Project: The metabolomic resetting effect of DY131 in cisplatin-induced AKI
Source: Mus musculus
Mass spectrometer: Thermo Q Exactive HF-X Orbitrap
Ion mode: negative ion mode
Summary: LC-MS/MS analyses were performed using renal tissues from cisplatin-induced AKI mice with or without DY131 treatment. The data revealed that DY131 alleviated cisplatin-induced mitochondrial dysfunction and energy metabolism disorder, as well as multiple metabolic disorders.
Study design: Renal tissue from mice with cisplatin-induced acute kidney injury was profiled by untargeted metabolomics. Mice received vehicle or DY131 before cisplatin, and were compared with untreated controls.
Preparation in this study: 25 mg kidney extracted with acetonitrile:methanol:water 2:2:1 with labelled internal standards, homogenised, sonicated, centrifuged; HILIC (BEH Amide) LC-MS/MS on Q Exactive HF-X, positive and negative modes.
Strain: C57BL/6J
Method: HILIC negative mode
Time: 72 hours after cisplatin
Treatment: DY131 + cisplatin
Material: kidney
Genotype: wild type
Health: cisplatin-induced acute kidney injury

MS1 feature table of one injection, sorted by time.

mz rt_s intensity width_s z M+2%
208.064 71 2.1e5 13 - -
869.609 71 1.9e5 89 - -
110.043 71 9.7e4 17 - -
103.039 71 6.1e4 8 - -
133.001 72 3.1e4 5 - -
199.169 72 3.9e4 11 - -
229.028 73 1.1e5 8 - -
182.012 73 7.4e4 5 - -
347.025 73 4.3e4 14 - -
183.102 73 3.7e4 14 - -
71.013 74 1.5e5 12 - -
174.016 74 9.2e4 5 - -
206.048 74 7.4e4 7 - -
90.027 74 5.6e4 12 - -
247.003 74 5.3e4 6 - -
980.586 74 5.1e4 7 - -
994.565 74 4.5e4 6 - -
824.581 75 1.1e5 32 - -
179.996 75 8.8e4 31 - -
451.089 75 7.7e4 8 - -
202.995 75 6.8e4 8 - -
241.011 75 3.5e4 9 - -
978.569 75 3.1e4 7 - -
331.060 75 3.0e4 5 - -
186.076 75 2.7e4 11 - -
135.044 76 1.0e5 13 - -
92.024 76 6.6e4 18 - -
236.059 76 3.1e4 9 - -
108.055 76 2.9e4 11 - -
211.071 77 2.4e5 6 1 -
326.187 77 4.6e4 8 - -
185.117 77 3.9e4 5 - -
213.149 77 3.7e4 8 - -
237.061 78 1.2e5 7 - -
221.029 78 5.6e4 5 - -
234.033 78 4.5e4 14 - -
827.597 79 6.4e4 16 - -
822.566 79 5.1e4 14 - -
372.985 80 2.3e5 9 - -
130.022 81 8.7e4 17 - -
